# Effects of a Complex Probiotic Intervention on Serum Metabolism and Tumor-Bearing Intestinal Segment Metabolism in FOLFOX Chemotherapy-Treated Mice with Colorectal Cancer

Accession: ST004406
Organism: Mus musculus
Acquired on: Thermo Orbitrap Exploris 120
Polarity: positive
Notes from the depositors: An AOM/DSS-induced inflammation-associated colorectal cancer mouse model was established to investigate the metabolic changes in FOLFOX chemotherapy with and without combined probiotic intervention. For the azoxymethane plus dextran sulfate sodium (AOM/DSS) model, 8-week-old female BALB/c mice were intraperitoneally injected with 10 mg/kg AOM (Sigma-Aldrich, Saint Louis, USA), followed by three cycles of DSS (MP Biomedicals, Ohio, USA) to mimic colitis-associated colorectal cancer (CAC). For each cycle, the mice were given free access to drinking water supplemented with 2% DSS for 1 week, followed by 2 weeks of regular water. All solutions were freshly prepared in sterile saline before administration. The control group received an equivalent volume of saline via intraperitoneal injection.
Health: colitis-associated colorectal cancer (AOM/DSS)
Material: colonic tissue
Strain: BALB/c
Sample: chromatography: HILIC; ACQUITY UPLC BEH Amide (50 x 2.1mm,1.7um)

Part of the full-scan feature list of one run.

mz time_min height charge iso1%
87.064 0.60 9.5e6 - -
796.582 0.60 7.7e6 1 46
87.176 0.60 6.3e6 - -
820.524 0.60 5.5e6 1 51
332.331 0.60 3.9e6 1 22
740.558 0.60 2.7e6 1 41
784.581 0.62 1.7e8 1 43
786.598 0.62 1.3e8 1 45
304.299 0.62 1.7e7 1 20
768.552 0.62 1.3e7 1 49
742.573 0.62 6.6e6 1 48
87.400 0.62 5.1e6 - -
792.551 0.62 3.9e6 1 56
87.288 0.62 3.1e6 - -
790.535 0.62 2.6e6 1 48
822.536 0.62 2.5e6 1 47
746.605 0.63 3.8e7 1 46
744.589 0.63 1.9e7 1 49
754.536 0.63 9.0e6 1 46
772.583 0.63 6.2e6 1 50
766.535 0.63 5.7e6 1 45
770.565 0.63 5.5e6 1 43
774.598 0.63 4.3e6 1 47
716.558 0.63 4.1e6 1 40
758.568 0.64 3.1e8 1 46
760.582 0.64 3.0e8 1 44
756.553 0.64 3.7e7 1 48
718.574 0.64 1.7e7 1 45
746.567 0.64 1.5e7 1 45
84.286 0.64 1.4e7 - -
84.510 0.64 1.2e7 - -
764.521 0.64 7.1e6 1 49
84.397 0.64 6.7e6 - -
740.521 0.64 6.7e6 1 45
84.621 0.64 6.1e6 - -
796.524 0.64 4.5e6 1 44
798.539 0.64 3.8e6 1 60
284.331 0.64 3.0e6 1 20
81.507 0.64 2.8e6 1 10
732.552 0.65 1.4e8 1 45
730.537 0.65 2.1e7 1 45
744.552 0.65 1.0e7 1 44
81.395 0.65 6.9e6 - -
368.352 0.65 3.9e6 1 26
702.542 0.65 2.5e6 1 42
734.567 0.66 6.6e7 1 40
342.336 0.66 7.8e6 1 24
742.535 0.66 3.5e6 1 50
81.619 0.66 2.4e6 - -
720.552 0.67 1.0e7 1 43
704.522 0.68 9.0e6 1 42
718.536 0.68 8.0e6 1 41
692.558 0.68 3.5e6 1 41
716.521 0.69 3.8e6 1 41
706.537 0.70 3.6e7 1 43
678.506 0.71 3.2e6 1 40
692.521 0.71 2.7e6 1 42
74.096 0.73 1.4e7 - -
111.055 0.75 5.2e6 1 7
102.128 0.75 4.5e6 - -
186.221 0.75 4.4e6 1 13
74.096 0.76 1.4e7 - -
226.180 0.76 2.4e6 1 11
102.128 0.84 4.1e6 - -
74.096 0.85 1.4e7 - -
485.287 0.85 3.4e6 1 26
230.248 0.86 1.0e7 1 15
318.300 0.88 8.0e6 1 20
218.113 0.90 3.9e6 1 8
120.055 0.90 3.7e6 - -
74.096 0.95 1.2e7 - -
353.232 0.98 8.0e6 1 22
130.159 1.00 1.0e7 - -
130.159 1.04 2.7e7 1 9
111.055 1.07 3.2e6 - -
136.062 1.08 4.3e6 1 6
74.096 1.09 1.3e7 - -
713.066 1.15 2.3e7 1 9
711.069 1.15 1.9e7 1 8
717.060 1.15 1.0e7 1 6
709.072 1.15 1.0e7 1 8
338.050 1.15 4.8e6 - -
340.047 1.15 4.2e6 - -
285.047 1.15 2.7e6 - -
707.075 1.15 2.5e6 1 7
177.043 1.15 2.4e6 - -
137.045 1.18 4.3e7 - -
138.043 1.21 8.2e6 1 7
137.045 1.24 7.8e8 1 5
273.084 1.24 5.1e7 1 10
114.066 1.24 4.3e7 1 4
159.028 1.24 1.7e7 - -
250.104 1.24 1.1e7 1 10
138.043 1.24 1.1e7 1 5
295.066 1.24 6.5e6 1 10
268.104 1.26 4.7e7 1 11
182.103 1.29 1.2e7 - -
179.040 1.29 3.5e6 - -
239.106 1.30 1.3e7 1 8
175.001 1.31 1.7e7 1 5
454.389 1.40 3.3e6 1 29
74.096 1.41 1.4e7 - -
448.342 1.44 8.6e6 1 28
198.062 1.47 6.7e6 1 8
428.373 1.48 2.4e7 1 28
245.186 1.48 4.4e6 1 12
426.357 1.50 1.1e7 1 27
166.072 1.50 2.9e6 1 6
83.060 1.50 2.4e6 - -
155.054 1.55 6.2e6 1 3
424.342 1.55 4.3e6 1 27
133.072 1.56 5.1e6 1 3
400.341 1.57 5.0e7 1 26
141.999 1.57 2.5e6 - -
74.096 1.58 1.6e7 - -
102.128 1.59 7.5e6 1 7
813.683 1.59 7.3e6 1 49
811.668 1.60 1.1e7 1 51
398.326 1.60 2.5e6 1 25
74.096 1.64 1.6e7 - -
757.622 1.65 2.9e6 1 47
372.310 1.67 4.5e6 1 22
74.096 1.68 1.8e7 1 5
102.128 1.69 8.2e6 - -
731.605 1.70 1.9e7 1 41
729.590 1.70 1.9e7 1 46
264.107 1.70 3.4e6 1 11
741.530 1.71 1.7e7 1 44
717.589 1.71 3.5e6 1 46
703.573 1.72 4.7e8 1 44
701.558 1.72 4.2e7 1 43
725.556 1.72 2.2e7 1 45
78.287 1.72 9.6e6 - -
572.370 1.72 4.4e6 1 34
520.376 1.72 3.1e6 1 32
689.558 1.73 1.4e7 1 44
508.375 1.73 7.9e6 1 25
570.353 1.73 2.4e6 1 35
568.339 1.75 2.1e7 1 34
146.117 1.75 2.1e7 1 8
155.174 1.75 8.3e6 1 6
165.051 1.75 5.5e6 - -
544.339 1.76 4.6e7 1 32
506.360 1.76 4.1e7 1 29
675.543 1.76 1.3e7 1 41
494.360 1.76 6.4e6 1 26
566.321 1.76 2.8e6 1 28
582.294 1.76 2.4e6 1 32
74.096 1.77 1.7e7 - -
492.344 1.77 7.7e6 1 28
608.464 1.77 5.9e6 1 34
279.079 1.77 5.9e6 1 13
181.028 1.77 3.4e6 1 8
140.002 1.77 2.8e6 - -
546.355 1.78 1.9e7 1 31
524.370 1.78 1.7e7 1 30
102.128 1.78 8.6e6 - -
504.344 1.78 6.8e6 1 29
88.112 1.78 5.0e6 - -
490.329 1.78 4.1e6 1 33
231.170 1.78 4.1e6 1 12
466.328 1.79 7.5e7 1 26
522.354 1.79 5.3e7 1 29
502.326 1.79 6.8e6 1 27
518.300 1.79 6.3e6 1 28
606.449 1.79 6.2e6 1 39
488.312 1.79 6.2e6 1 29
959.682 1.79 2.9e6 1 49
480.344 1.80 2.7e8 1 27
580.433 1.80 1.4e7 1 29
526.292 1.80 8.7e6 1 28
929.633 1.80 5.0e6 1 45
943.650 1.80 4.0e6 1 54
592.433 1.80 2.6e6 1 38
464.312 1.81 2.1e8 1 26
520.339 1.81 5.5e7 1 29
486.295 1.81 1.0e7 1 26
502.292 1.81 9.8e6 1 30
927.618 1.81 8.2e6 1 46
502.269 1.81 6.8e6 1 25
112.050 1.81 4.6e6 - -
904.588 1.81 3.1e6 1 59
600.401 1.81 2.8e6 1 30
578.417 1.82 1.7e7 1 36
478.329 1.82 8.9e6 1 28
518.323 1.82 5.5e6 1 26
533.325 1.82 3.5e6 1 22
249.126 1.82 3.4e6 1 9
496.339 1.83 1.1e8 1 27
462.297 1.83 2.3e7 1 26
552.402 1.83 2.0e7 1 31
102.127 1.83 8.7e6 - -
901.603 1.83 7.7e6 1 45
576.402 1.83 5.4e6 1 32
574.386 1.83 3.5e6 1 32
450.297 1.83 2.7e6 1 23
438.297 1.84 3.3e8 1 24
550.386 1.84 5.8e7 1 33
494.323 1.84 1.8e7 1 27
875.587 1.84 1.8e7 1 44
460.279 1.84 1.7e7 1 24
452.313 1.84 1.7e7 1 24
476.253 1.84 1.1e7 1 26
592.469 1.84 8.2e6 1 39
572.370 1.84 7.7e6 1 32
568.339 1.84 7.7e6 1 36
480.310 1.84 5.2e6 1 23
111.055 1.84 3.0e6 - -
538.386 1.86 1.9e7 1 27
719.569 1.86 7.8e6 1 42
566.453 1.86 4.4e6 1 27
548.371 1.87 2.9e7 1 28
961.661 1.87 1.1e7 1 55
536.371 1.87 7.4e6 1 36
424.282 1.87 7.2e6 1 27
564.438 1.87 7.1e6 1 34
631.122 1.87 5.8e6 - -
436.282 1.87 5.0e6 1 23
478.293 1.87 2.9e6 - -
524.369 1.88 1.2e9 1 29
546.353 1.88 5.6e7 1 30
562.326 1.88 4.1e7 1 31
1047.733 1.88 3.0e7 1 56
544.338 1.88 1.9e7 1 30
1045.718 1.88 1.2e7 1 55
721.584 1.88 9.7e6 1 40
582.424 1.88 4.9e6 1 35
470.383 1.88 4.0e6 1 34
522.354 1.89 3.2e8 1 30
560.311 1.89 1.2e7 1 33
538.423 1.89 8.9e6 1 28
410.266 1.89 4.7e6 - -
1043.701 1.89 2.7e6 1 56
510.355 1.90 5.4e7 1 28
102.128 1.90 6.1e6 - -
88.112 1.90 4.1e6 - -
468.368 1.90 2.5e6 - -
137.045 1.91 8.8e7 1 6
269.088 1.91 6.1e7 - -
520.339 1.91 5.4e7 1 29
444.368 1.91 1.3e7 1 31
508.340 1.91 1.1e7 1 29
559.150 1.91 7.8e6 1 22
536.407 1.91 7.4e6 1 28
1019.701 1.91 6.4e6 1 52
575.124 1.91 6.1e6 1 30
1017.685 1.91 5.0e6 1 54
1015.671 1.91 2.6e6 1 70
496.338 1.92 2.0e9 1 27
537.168 1.92 6.8e7 1 24
991.670 1.92 5.3e7 1 53
518.321 1.92 4.9e7 1 26
534.295 1.92 3.7e7 1 31
442.352 1.92 1.5e7 1 24
534.391 1.92 6.2e6 1 31
554.392 1.92 4.4e6 1 36
506.323 1.92 2.9e6 1 51
497.303 1.92 2.8e6 - -
764.420 1.92 2.4e6 1 41
510.389 1.93 5.3e7 1 27
750.404 1.93 1.4e7 1 33
977.654 1.93 1.3e7 1 48
1003.710 1.93 1.0e7 - -
963.639 1.93 2.8e6 - -
532.375 1.93 2.7e6 1 31
508.375 1.94 4.9e8 1 29
482.324 1.94 1.3e8 1 26
494.324 1.94 7.6e7 1 26
480.308 1.94 5.1e7 1 25
530.357 1.94 1.2e7 1 29
546.331 1.94 8.4e6 1 28
270.091 1.94 7.2e6 1 12
748.389 1.94 5.7e6 1 36
440.336 1.94 5.4e6 1 33
504.306 1.94 5.4e6 1 21
104.107 1.94 3.8e6 - -
520.280 1.94 3.4e6 1 28
506.360 1.96 3.6e7 1 27
292.074 1.96 2.7e7 1 14
291.070 1.96 2.3e7 - -
416.336 1.97 2.8e7 1 26
494.359 1.97 1.2e7 1 29
478.292 1.97 4.9e6 1 23
217.154 1.97 4.1e6 1 13
275.142 1.97 3.9e6 - -
482.359 1.98 4.6e8 1 26
454.292 1.98 7.7e7 1 24
468.308 1.98 3.3e7 1 24
504.342 1.98 1.9e7 1 27
520.316 1.98 1.2e7 1 28
722.373 1.98 4.1e6 1 37
476.274 1.98 4.0e6 1 28
414.321 1.98 3.8e6 1 31
492.249 1.98 3.0e6 1 21
480.344 1.99 5.0e7 1 27
466.329 1.99 4.0e7 1 25
468.344 1.99 2.8e7 1 26
452.277 1.99 5.7e6 1 19
488.311 1.99 2.7e6 1 28
307.043 2.00 4.1e7 1 10
74.096 2.00 1.1e7 - -
104.107 2.00 4.3e6 - -
440.313 2.02 3.5e7 1 24
454.328 2.02 2.5e7 1 24
388.306 2.02 6.5e6 1 22
462.295 2.02 3.5e6 1 23
240.102 2.02 3.2e6 1 16
83.060 2.03 2.4e6 - -
74.096 2.09 7.5e6 - -
104.107 2.10 4.2e6 - -
88.112 2.10 3.0e6 - -
152.057 2.10 2.8e6 1 6
74.096 2.11 8.4e6 - -
111.055 2.11 4.5e6 1 5
271.074 2.15 9.5e6 1 12
291.097 2.16 3.8e6 1 14
203.139 2.19 3.2e6 1 9
244.092 2.20 1.9e7 1 10
487.178 2.20 1.9e7 1 21
112.050 2.20 1.1e7 1 4
260.185 2.20 1.0e7 1 14
266.074 2.20 8.9e6 1 9
223.107 2.20 6.3e6 1 12
282.048 2.20 6.1e6 1 8
155.129 2.21 2.9e6 1 7
74.096 2.22 7.2e6 - -
332.243 2.22 3.1e6 1 17
88.112 2.26 3.6e6 - -
74.096 2.29 6.0e6 - -
130.097 2.30 4.3e6 1 6
244.079 2.34 4.0e6 1 8
246.169 2.35 1.5e8 1 13
158.129 2.38 4.3e6 1 8
136.062 2.38 4.0e6 - -
127.098 2.38 3.2e6 - -
173.071 2.38 2.6e6 1 10
304.212 2.40 5.0e6 1 16
190.097 2.40 3.9e6 1 11
526.314 2.41 7.0e6 1 27
130.097 2.41 3.1e6 - -
89.034 2.43 8.4e6 - -
136.062 2.44 4.3e6 1 5
74.096 2.44 4.3e6 - -
227.086 2.45 1.1e7 1 5
243.060 2.46 7.2e6 1 5
166.086 2.48 1.4e8 1 10
120.081 2.48 1.7e7 1 8
203.139 2.48 3.1e6 1 10
244.154 2.48 2.5e6 1 12
322.055 2.49 2.3e7 1 11
284.099 2.49 2.0e7 1 10
152.056 2.49 1.6e7 1 5
306.081 2.49 1.4e7 1 10
158.165 2.49 5.0e6 1 9
112.050 2.49 2.9e6 - -
86.096 2.50 1.2e7 - -
158.117 2.50 2.9e6 1 9
132.102 2.51 1.5e8 - -
232.154 2.52 4.3e8 1 12
86.096 2.52 3.3e7 - -
188.070 2.52 5.7e6 1 10
189.123 2.52 4.2e6 1 8
205.097 2.52 3.0e6 1 10
175.119 2.53 3.3e6 1 8
127.098 2.54 1.2e7 1 5
133.105 2.54 1.1e7 1 2
220.118 2.55 1.1e7 1 10
74.096 2.55 2.5e6 - -
176.139 2.56 6.5e6 - -
244.177 2.56 6.4e6 1 8
118.086 2.58 3.8e8 1 5
104.106 2.58 1.6e8 - -
235.165 2.58 4.1e7 - -
257.147 2.58 2.2e7 - -
156.042 2.58 1.3e7 1 5
127.143 2.58 1.2e7 - -
273.121 2.58 4.0e6 - -
144.102 2.58 2.7e6 - -
221.186 2.60 6.0e7 1 11
105.110 2.60 5.0e7 1 2
104.107 2.62 1.0e9 1 5
207.207 2.62 1.2e7 1 12
270.202 2.62 4.2e6 1 14
183.062 2.64 9.8e6 1 6
140.002 2.70 5.7e6 - -
276.180 2.70 3.6e6 1 14
127.098 2.71 3.9e6 - -
150.058 2.72 3.7e7 1 6
133.032 2.72 3.5e6 1 5
189.134 2.72 3.4e6 1 9
218.138 2.73 6.4e8 1 11
138.055 2.73 4.4e6 1 7
282.119 2.74 4.1e6 1 12
165.051 2.76 1.3e7 1 3
181.028 2.76 7.1e6 1 8
104.107 2.77 1.5e8 - -
140.002 2.77 7.9e6 1 4
146.165 2.78 3.1e6 - -
215.139 2.78 2.9e6 1 12
139.050 2.78 2.6e6 - -
